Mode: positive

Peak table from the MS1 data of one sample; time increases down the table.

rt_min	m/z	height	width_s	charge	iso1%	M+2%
15.18	165.990	5.5e1	4	-	-	-
15.18	562.535	3.5e1	7	-	-	-
15.18	441.292	1.8e1	4	-	-	-
15.18	586.542	1.7e1	6	-	-	-
15.18	631.612	1.7e1	5	-	-	-
15.18	111.773	1.2e1	4	-	-	-
15.18	611.634	1.2e1	3	-	-	-
15.19	284.911	4.9e1	11	-	-	-
15.19	524.519	4.7e1	12	-	-	-
15.19	676.663	2.8e1	5	-	-	-
15.19	607.593	2.6e1	9	-	-	-
15.19	638.650	2.2e1	4	-	-	-
15.19	492.451	1.8e1	6	-	-	-
15.19	468.454	1.7e1	3	-	-	-
15.20	590.565	3.4e1	5	-	-	-
15.20	636.634	3.3e1	6	-	-	-
15.20	146.985	3.0e1	9	-	-	-
15.20	576.552	2.9e1	5	-	-	-
15.20	572.520	1.9e1	4	-	-	-
15.20	518.475	1.8e1	6	-	-	-
15.20	541.550	1.8e1	5	-	-	-
15.20	534.506	3.2e1	3	-	-	-
15.20	138.979	3.1e1	5	-	-	-
15.20	591.561	2.2e1	6	-	-	-
15.20	494.799	1.9e1	4	-	-	-
15.20	137.967	1.9e1	6	-	-	-
15.20	661.638	1.6e1	4	-	-	-
15.21	447.249	3.9e1	5	-	-	-
15.21	117.964	3.3e1	6	-	-	-
15.21	617.405	2.0e1	3	-	-	-
15.21	577.548	1.9e1	6	-	-	-
15.21	313.911	1.8e1	7	-	-	-
15.21	694.736	1.4e1	5	-	-	-
15.22	186.980	5.3e1	6	-	-	-
15.22	496.485	3.5e1	8	-	-	-
15.22	609.615	2.6e1	5	-	-	-
15.22	602.577	2.5e1	4	-	-	-
15.22	599.410	2.3e1	7	-	-	-
15.22	516.352	2.3e1	5	-	-	-
15.22	480.431	1.9e1	6	-	-	-
15.22	229.145	1.4e1	6	-	-	-
15.22	657.617	1.2e1	4	-	-	-
15.23	256.914	2.2e1	6	-	-	-
15.23	484.481	2.0e1	6	-	-	-
15.23	700.671	1.6e1	3	-	-	-
15.23	525.522	1.5e1	7	-	-	-
15.23	103.958	1.5e1	10	-	-	-
15.24	245.880	4.5e1	13	-	-	-
15.24	138.978	2.9e1	3	-	-	-
15.24	558.495	2.3e1	3	-	-	-
15.24	647.623	2.1e1	4	-	-	-
15.24	647.450	1.9e1	5	-	-	-
15.24	514.527	1.6e1	7	-	-	-
15.24	617.584	1.6e1	10	-	-	-
15.24	441.303	1.5e1	6	-	-	-
15.25	536.521	4.5e1	10	-	-	-
15.25	453.781	4.2e1	15	-	-	-
15.25	101.009	3.8e1	30	-	-	-
15.25	543.206	1.7e1	5	-	-	-
15.25	693.709	1.4e1	2	-	-	-
15.25	215.122	1.4e1	4	-	-	-
15.26	592.584	4.2e1	10	-	-	-
15.26	510.496	3.7e1	9	-	-	-
15.26	512.517	3.0e1	10	-	-	-
15.26	637.640	2.1e1	5	-	-	-
15.26	241.888	1.4e1	2	-	-	-
15.26	542.553	1.3e1	3	-	-	-
15.26	705.711	1.3e1	4	-	-	-
15.26	730.709	1.3e1	5	-	-	-
15.26	541.207	4.3e1	9	-	-	-
15.26	223.989	3.6e1	22	-	-	-
15.26	465.262	3.3e1	7	-	-	-
15.26	610.630	3.2e1	16	-	-	-
15.26	658.624	2.6e1	4	-	-	-
15.26	286.907	2.1e1	8	-	-	-
15.26	577.560	2.1e1	3	-	-	-
15.26	167.984	2.0e1	9	-	-	-
15.26	684.630	1.4e1	5	-	-	-
15.26	102.126	1.3e1	10	-	-	-
15.27	578.557	4.3e1	5	1	57	-
15.27	142.992	3.6e1	2	-	-	-
15.27	506.472	2.7e1	7	-	-	-
15.27	156.993	2.3e1	10	-	-	-
15.27	539.198	2.2e1	4	-	-	-
15.27	313.903	1.8e1	5	-	-	-
15.27	535.497	1.8e1	5	-	-	-
15.27	663.647	1.5e1	6	-	-	-
15.28	541.196	5.0e1	6	-	-	-
15.28	522.502	4.3e1	11	-	-	-
15.28	534.502	3.9e1	17	-	-	-
15.28	548.514	3.5e1	7	-	-	-
15.28	546.493	3.0e1	8	-	-	-
15.28	633.615	2.2e1	3	-	-	-
15.28	551.531	2.1e1	4	-	-	-
15.28	603.403	2.0e1	6	-	-	-
15.28	589.545	1.9e1	9	-	-	-
15.28	625.658	1.8e1	2	-	-	-
15.29	540.549	3.5e1	13	-	-	-
15.29	649.635	1.8e1	8	-	-	-
15.29	677.673	1.7e1	8	-	-	-
15.29	667.685	1.4e1	4	-	-	-
15.29	701.389	1.3e1	11	-	-	-
15.30	565.541	2.2e1	5	-	-	-
15.30	591.251	1.7e1	6	-	-	-
15.30	513.522	1.4e1	4	-	-	-
15.31	536.513	4.9e1	6	-	-	-
15.31	494.466	3.4e1	10	-	-	-
15.31	638.661	3.3e1	10	-	-	-
15.31	674.650	2.9e1	9	-	-	-
15.31	650.647	2.8e1	3	-	-	-
15.31	553.549	2.6e1	5	-	-	-
15.31	511.494	2.4e1	6	-	-	-
15.31	110.019	2.4e1	16	-	-	-
15.31	575.525	2.0e1	4	-	-	-
15.31	547.493	1.9e1	9	-	-	-
15.31	775.423	1.7e1	6	-	-	-
15.31	165.992	4.8e1	19	-	-	-
15.31	634.622	4.3e1	15	-	-	-
15.31	142.995	3.4e1	3	-	-	-
15.31	619.602	2.8e1	7	-	-	-
15.31	600.546	2.6e1	4	-	-	-
15.31	589.241	2.5e1	6	-	-	-
15.31	302.979	2.1e1	4	-	-	-
15.31	702.675	1.5e1	4	-	-	-
15.31	680.696	1.4e1	4	-	-	-
15.31	598.435	1.2e1	5	-	-	-
15.32	608.602	3.9e1	16	-	-	-
15.32	520.486	3.6e1	27	-	-	-
15.32	661.635	1.5e1	7	-	-	-
15.32	136.023	1.5e1	5	-	-	-
15.32	301.136	1.5e1	5	-	-	-
15.33	618.602	4.2e1	4	-	-	-
15.33	588.553	3.1e1	4	-	-	-
15.33	690.684	2.5e1	8	-	-	-
15.33	498.494	2.5e1	11	-	-	-
15.33	775.445	2.0e1	4	-	-	-
15.33	603.558	2.0e1	5	-	-	-
15.33	621.619	1.9e1	4	-	-	-
15.33	140.957	1.9e1	4	-	-	-
15.33	101.968	1.2e1	6	-	-	-
15.33	718.703	1.1e1	4	-	-	-
15.34	471.332	5.0e1	8	-	-	-
15.34	622.617	4.7e1	3	1	50	-
15.34	568.577	3.9e1	12	-	-	-
15.34	559.131	3.3e1	4	-	-	-
15.34	567.565	2.4e1	8	-	-	-
15.34	672.645	2.4e1	13	-	-	-
15.34	509.486	2.1e1	10	-	-	-
15.34	449.264	1.5e1	4	-	-	-
15.34	679.436	1.2e1	5	-	-	-
15.34	113.515	1.2e1	3	-	-	-
15.35	676.673	2.9e1	11	-	-	-
15.35	146.984	2.6e1	7	-	-	-
15.35	585.514	2.0e1	6	-	-	-
15.35	560.128	1.8e1	5	-	-	-
15.35	647.635	1.6e1	3	-	-	-
15.35	102.129	1.5e1	5	-	-	-
15.35	797.398	1.2e1	5	-	-	-
15.35	641.129	1.1e1	4	-	-	-
15.36	144.984	5.6e1	22	-	-	-
15.36	554.568	4.3e1	5	-	-	-
15.36	636.645	4.2e1	11	-	-	-
15.36	496.481	3.4e1	18	-	-	-
15.36	595.604	2.7e1	10	-	-	-
15.36	692.703	1.6e1	3	-	-	-
15.37	138.982	3.0e1	6	-	-	-
15.37	607.598	2.8e1	7	-	-	-
15.37	103.960	2.1e1	9	-	-	-
15.37	586.540	2.0e1	3	-	-	-
15.37	549.518	1.9e1	4	-	-	-
15.37	542.190	1.8e1	2	-	-	-
15.37	468.455	1.7e1	7	-	-	-
15.37	101.507	4.4e1	41	-	-	-
15.37	142.992	3.9e1	6	-	-	-
15.37	649.647	2.4e1	5	-	-	-
15.37	532.489	2.3e1	2	-	-	-
15.37	422.355	2.2e1	4	-	-	-
15.37	504.453	1.9e1	10	-	-	-
15.37	967.557	1.6e1	5	-	-	-
15.37	682.675	1.4e1	4	-	-	-
15.38	552.555	5.5e1	3	-	-	-
15.38	550.530	5.2e1	20	-	-	-
15.38	662.656	3.2e1	11	-	-	-
15.38	450.380	2.9e1	10	-	-	-
15.38	114.015	2.9e1	32	-	-	-
15.38	614.562	2.6e1	8	-	-	-
15.38	597.618	2.6e1	4	-	-	-
15.38	700.665	2.0e1	5	-	-	-
15.38	541.562	1.8e1	6	-	-	-
15.38	492.454	1.5e1	6	-	-	-
15.38	338.340	1.5e1	4	-	-	-
15.38	483.476	1.1e1	5	-	-	-
15.38	490.441	1.1e1	4	-	-	-
15.39	522.503	4.4e1	7	-	-	-
15.39	634.630	4.3e1	5	-	-	-
15.39	515.347	2.4e1	6	-	-	-
15.39	600.420	2.1e1	3	-	-	-
15.39	158.961	1.6e1	4	-	-	-
15.39	509.283	1.5e1	4	-	-	-
15.39	626.652	1.4e1	7	-	-	-
15.40	620.606	4.7e1	9	-	-	-
15.40	554.562	4.3e1	12	-	-	-
15.40	718.728	1.8e1	4	-	-	-
15.40	286.915	1.7e1	5	-	-	-
15.40	207.019	1.5e1	5	-	-	-
15.40	521.487	1.4e1	3	-	-	-
15.41	524.514	5.2e1	4	-	-	-
15.41	596.612	4.4e1	10	-	-	-
15.41	646.627	4.3e1	10	-	-	-
15.41	610.624	3.6e1	5	-	-	-
15.41	623.641	3.0e1	7	-	-	-
15.41	494.460	2.9e1	7	-	-	-
15.41	658.621	2.8e1	5	-	-	-
15.41	605.577	2.7e1	8	-	-	-
15.41	572.514	2.5e1	8	-	-	-
15.41	672.632	2.4e1	13	-	-	-
15.41	663.657	2.2e1	4	-	-	-
15.41	484.486	2.1e1	12	-	-	-
15.41	528.532	2.1e1	3	-	-	-
15.41	103.957	1.8e1	8	-	-	-
15.41	451.781	1.3e1	4	-	-	-
15.42	245.885	3.2e1	3	-	-	-
15.42	117.961	2.8e1	19	-	-	-
15.42	635.618	2.2e1	9	-	-	-
15.42	665.669	2.1e1	6	-	-	-
15.42	633.598	2.0e1	3	-	-	-
15.42	256.915	1.7e1	5	-	-	-
15.42	467.275	1.6e1	5	-	-	-
15.42	626.558	1.2e1	4	-	-	-
15.42	638.655	3.3e1	6	-	-	-
15.42	508.479	3.0e1	5	-	-	-
15.42	413.274	2.5e1	11	-	-	-
15.42	666.679	2.4e1	4	-	-	-
15.42	686.666	2.1e1	7	-	-	-
15.42	625.641	2.0e1	6	-	-	-
15.42	617.583	2.0e1	8	-	-	-
15.42	497.482	1.6e1	5	-	-	-
15.43	588.539	3.8e1	4	-	-	-
15.43	648.638	3.8e1	11	-	-	-
15.43	586.530	3.3e1	12	-	-	-
15.43	512.516	3.0e1	6	-	-	-
15.43	577.543	2.3e1	12	-	-	-
15.43	555.573	2.1e1	8	-	-	-
15.43	447.248	1.3e1	4	-	-	-
15.44	581.582	2.8e1	6	-	-	-
15.44	554.435	2.2e1	5	-	-	-
15.44	575.525	2.1e1	6	-	-	-
15.44	514.528	1.8e1	3	-	-	-
15.45	594.587	4.9e1	3	-	-	-
15.45	593.580	2.8e1	14	-	-	-
15.45	537.528	2.6e1	3	-	-	-
15.45	441.300	2.1e1	4	-	-	-
15.45	535.506	2.1e1	7	-	-	-
15.45	598.644	1.5e1	4	-	-	-
15.46	541.202	3.2e1	14	-	-	-
15.46	633.615	2.2e1	11	-	-	-
15.46	301.141	2.0e1	4	-	-	-
15.46	244.887	2.0e1	5	-	-	-
15.46	156.995	1.7e1	7	-	-	-
15.46	125.970	1.4e1	3	-	-	-
15.47	650.655	4.2e1	10	-	-	-
15.47	284.910	3.2e1	5	-	-	-
15.47	672.625	3.0e1	3	-	-	-
15.47	498.514	2.9e1	5	-	-	-
15.47	101.966	1.6e1	5	-	-	-
15.47	187.983	1.2e1	3	-	-	-
15.47	603.423	1.1e1	5	-	-	-
15.48	566.564	5.6e1	15	-	-	-
15.48	145.956	4.6e1	13	-	-	-
15.48	600.557	3.3e1	3	-	-	-
15.48	539.538	2.4e1	8	-	-	-
15.48	663.674	1.9e1	3	-	-	-
15.48	494.806	1.9e1	8	-	-	-
15.48	110.019	1.8e1	6	-	-	-
15.48	583.599	1.7e1	12	-	-	-
15.48	544.483	1.7e1	4	-	-	-
15.48	601.552	1.5e1	3	-	-	-
15.48	710.665	1.3e1	4	-	-	-
15.48	618.588	4.1e1	8	-	-	-
15.48	142.989	3.5e1	7	-	-	-
15.48	656.616	2.5e1	4	-	-	-
15.48	563.531	2.4e1	17	-	-	-
15.48	533.481	1.6e1	4	-	-	-
15.48	716.685	1.6e1	5	-	-	-
15.49	646.628	4.3e1	10	-	-	-
15.49	579.568	2.5e1	11	-	-	-
15.49	102.129	2.0e1	13	-	-	-
15.49	112.083	1.8e1	4	-	-	-
15.49	645.602	1.7e1	11	-	-	-
15.49	492.447	1.7e1	4	-	-	-
15.49	273.164	1.7e1	5	-	-	-
15.50	548.511	4.7e1	14	-	-	-
15.50	630.589	3.9e1	9	-	-	-
15.50	664.663	3.8e1	7	-	-	-
15.50	568.569	3.6e1	5	-	-	-
15.50	574.530	3.6e1	18	-	-	-
15.50	565.549	3.0e1	15	-	-	-
15.50	670.616	2.0e1	5	-	-	-
15.50	657.591	1.9e1	3	-	-	-
15.50	627.575	1.6e1	3	-	-	-
15.51	614.569	4.1e1	6	-	-	-
15.51	678.681	3.6e1	4	-	-	-
15.51	595.601	2.5e1	4	-	-	-
15.51	702.678	2.2e1	7	-	-	-
15.51	639.654	2.0e1	11	-	-	-
15.51	167.986	1.5e1	9	-	-	-
15.52	508.267	4.3e1	8	-	-	-
15.52	553.555	3.0e1	13	-	-	-
15.52	591.562	2.9e1	9	-	-	-
15.52	520.486	2.9e1	17	-	-	-
15.52	605.587	2.7e1	6	-	-	-
15.52	706.687	2.5e1	4	-	-	-
15.52	546.498	2.4e1	7	-	-	-
15.52	138.979	2.2e1	3	-	-	-
15.52	518.465	2.2e1	5	-	-	-
15.52	677.681	2.2e1	5	-	-	-
15.52	113.516	1.3e1	6	-	-	-
15.53	529.251	3.9e1	12	-	-	-
15.53	453.780	3.2e1	5	-	-	-
15.53	532.484	2.5e1	7	-	-	-
15.53	718.701	2.4e1	6	-	-	-
15.53	114.016	1.9e1	14	-	-	-
15.53	497.481	1.5e1	3	-	-	-
15.53	557.579	1.4e1	5	-	-	-
15.53	468.458	1.1e1	6	-	-	-
15.53	616.573	4.3e1	17	-	-	-
15.53	512.520	3.3e1	8	-	-	-
15.53	647.633	2.8e1	11	-	-	-
15.53	158.967	1.8e1	12	-	-	-
15.53	675.654	1.7e1	4	-	-	-
15.53	559.370	1.3e1	10	-	-	-
15.54	620.613	5.4e1	12	-	-	-
15.54	567.561	4.0e1	18	-	-	-
15.54	690.673	2.6e1	5	-	-	-
15.54	656.607	2.6e1	4	1	39	106
15.54	525.525	2.2e1	10	-	-	-
15.54	556.569	2.1e1	8	-	-	-
15.54	621.436	1.7e1	3	-	-	-
15.54	301.147	1.5e1	8	-	-	-
15.54	170.096	1.1e1	5	-	-	-
15.55	560.519	3.5e1	19	-	-	-
15.55	616.583	3.5e1	5	-	-	-
15.55	534.495	3.3e1	5	-	-	-
15.55	383.273	3.2e1	6	-	-	-
15.55	684.639	2.2e1	10	-	-	-
15.55	100.960	1.9e1	7	-	-	-
15.55	558.501	1.9e1	4	-	-	-
15.55	129.987	1.3e1	3	-	-	-
15.55	629.573	1.3e1	4	-	-	-
15.56	610.627	4.0e1	4	-	-	-
15.56	672.639	2.6e1	6	-	-	-
15.56	927.236	2.0e1	4	-	-	-
15.56	511.500	1.9e1	3	-	-	-
15.56	682.624	1.8e1	7	-	-	-
15.56	813.193	1.3e1	5	-	-	-
15.57	182.967	4.9e1	3	-	-	-
15.57	524.522	4.5e1	8	-	-	-
15.57	284.911	2.4e1	10	-	-	-
15.57	495.476	1.7e1	5	-	-	-
15.58	508.480	3.4e1	4	-	-	-
15.58	569.570	2.4e1	3	-	-	-
15.58	598.624	1.8e1	7	-	-	-
15.58	454.443	1.4e1	4	-	-	-
15.59	427.296	4.1e1	6	-	-	-
15.59	652.672	3.5e1	4	-	-	-
15.59	529.260	3.4e1	9	-	-	-
15.59	484.484	3.1e1	10	-	-	-
15.59	674.665	3.1e1	5	-	-	-
15.59	635.629	2.9e1	7	-	-	-
15.59	508.275	2.7e1	7	-	-	-
15.59	603.566	2.4e1	9	-	-	-
15.59	561.509	2.3e1	6	-	-	-
15.59	535.508	2.1e1	3	-	-	-
15.59	728.716	1.5e1	5	-	-	-
15.59	102.091	1.4e1	5	-	-	-
15.59	156.989	1.4e1	6	-	-	-
15.59	540.539	5.1e1	5	-	-	-
15.59	510.495	4.8e1	4	-	-	-
15.59	660.646	4.2e1	11	-	-	-
15.59	182.963	4.1e1	3	-	-	-
15.59	581.585	3.5e1	7	-	-	-
15.59	494.468	2.7e1	7	-	-	-
15.59	649.630	2.4e1	3	-	-	-
15.59	715.192	1.9e1	5	-	-	-
15.59	229.140	1.6e1	8	-	-	-
15.59	313.905	1.2e1	8	-	-	-
15.59	530.461	1.2e1	5	-	-	-
15.60	524.514	4.7e1	13	-	-	-
15.60	658.617	3.4e1	8	-	-	-
15.60	638.648	3.2e1	8	-	-	-
15.60	591.552	3.0e1	3	-	-	-
15.60	500.508	1.5e1	4	-	-	-
15.61	664.665	4.9e1	11	-	-	-
15.61	676.665	4.5e1	11	-	-	-
15.61	567.570	3.2e1	10	-	-	-
15.61	142.993	3.0e1	8	-	-	-
15.61	690.691	2.4e1	5	-	-	-
15.61	597.619	2.4e1	6	-	-	-
15.61	663.666	2.3e1	5	-	-	-
15.61	467.275	1.5e1	4	-	-	-
